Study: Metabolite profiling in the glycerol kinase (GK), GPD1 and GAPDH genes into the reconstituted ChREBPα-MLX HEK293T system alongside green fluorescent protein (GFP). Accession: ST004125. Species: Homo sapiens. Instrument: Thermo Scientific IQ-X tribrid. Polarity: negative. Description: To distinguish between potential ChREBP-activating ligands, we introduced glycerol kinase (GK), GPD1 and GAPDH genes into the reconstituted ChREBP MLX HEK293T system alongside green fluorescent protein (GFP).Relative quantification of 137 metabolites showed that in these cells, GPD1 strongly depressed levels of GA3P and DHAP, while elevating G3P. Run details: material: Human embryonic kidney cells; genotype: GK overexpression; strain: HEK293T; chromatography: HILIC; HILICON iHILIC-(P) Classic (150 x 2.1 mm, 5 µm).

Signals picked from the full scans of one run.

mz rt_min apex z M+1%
172.061 11.63 5.6e4 1 8
284.041 11.63 5.3e4 1 12
173.009 11.63 4.8e4 - -
137.533 11.63 4.2e4 - -
419.987 11.63 3.5e4 1 17
80.015 11.63 2.4e4 - -
75.513 11.63 2.4e4 - -
196.061 11.63 2.2e4 - -
150.522 11.63 2.1e4 - -
80.017 11.63 1.9e4 - -
75.514 11.63 1.8e4 - -
701.068 11.63 1.8e4 1 29
107.522 11.63 1.7e4 - -
424.036 11.63 1.6e4 - -
586.217 11.63 1.4e4 - -
717.043 11.63 1.3e4 1 31
302.067 11.66 1.5e4 - -
129.029 11.66 1.3e4 - -
380.000 11.71 1.4e4 - -
174.041 11.74 3.3e4 - -
124.007 11.76 2.1e5 - -
133.014 11.76 8.4e4 - -
94.993 11.76 8.3e4 - -
126.031 11.76 5.1e4 - -
215.033 11.76 2.8e4 - -
91.028 11.76 2.8e4 - -
171.006 11.76 2.7e4 - -
154.062 11.76 2.0e4 - -
122.968 11.76 2.0e4 - -
204.913 11.76 1.6e4 - -
119.976 11.76 1.4e4 - -
96.977 11.79 2.6e4 - -
102.020 11.82 8.7e4 - -
89.022 11.82 3.0e4 - -
71.014 11.84 2.0e4 - -
154.947 11.87 2.3e4 - -
99.009 11.87 1.5e4 - -
126.031 11.90 5.7e4 1 6
116.035 11.90 4.5e4 - -
129.019 11.90 1.5e4 - -
130.087 11.92 1.3e5 - -
98.967 11.92 1.3e5 - -
93.034 11.92 2.7e4 - -
91.022 11.92 2.1e4 - -
102.020 11.95 8.9e4 - -
159.114 11.95 1.7e4 - -
124.007 11.98 1.7e5 - -
115.040 11.98 3.4e4 - -
174.041 11.98 2.3e4 - -
171.006 11.98 1.7e4 - -
505.980 12.00 2.5e4 - -
255.233 12.03 3.7e4 - -
236.861 12.06 1.4e4 - -
116.900 12.08 1.5e4 - -
166.054 12.11 2.9e4 - -
224.165 12.14 1.4e4 1 21
96.977 12.16 2.7e4 - -
101.024 12.24 1.5e5 - -
102.019 12.24 8.8e4 - -
232.924 12.30 1.3e4 - -
99.009 12.33 1.6e4 - -
505.988 12.33 1.5e4 - -
210.931 12.35 1.9e4 - -
174.041 12.35 1.6e4 - -
485.198 12.35 1.4e4 - -
118.942 12.38 2.2e5 1 2
116.928 12.38 9.5e4 - -
111.009 12.38 9.2e4 - -
158.925 12.38 4.2e4 - -
272.883 12.38 3.7e4 - -
195.906 12.38 3.6e4 - -
260.873 12.38 3.1e4 - -
129.019 12.38 1.8e4 - -
265.148 12.41 5.9e4 1 12
276.847 12.41 5.8e4 - -
208.934 12.41 4.4e4 - -
298.829 12.41 1.6e4 - -
314.803 12.41 1.6e4 - -
136.892 12.41 1.6e4 - -
129.056 12.49 3.1e4 - -
224.165 12.51 2.3e4 - -
126.031 12.54 5.6e4 - -
239.140 12.54 2.2e4 - -
170.997 12.54 2.1e4 - -
169.098 12.62 5.4e4 1 10
313.185 12.62 5.3e4 1 15
319.063 12.62 3.7e4 - -
329.159 12.62 2.9e4 1 14
309.170 12.62 1.5e4 1 26
258.171 12.62 1.5e4 - -
237.124 12.64 4.8e4 1 15
308.186 12.64 1.5e4 - -
94.030 12.78 2.9e4 - -
91.040 12.78 2.6e4 - -
129.019 12.78 1.4e4 - -
318.858 12.80 7.0e4 - -
208.934 12.80 2.0e4 - -
194.906 12.83 8.2e4 - -
158.925 12.83 4.4e4 - -
129.019 12.88 1.5e4 - -
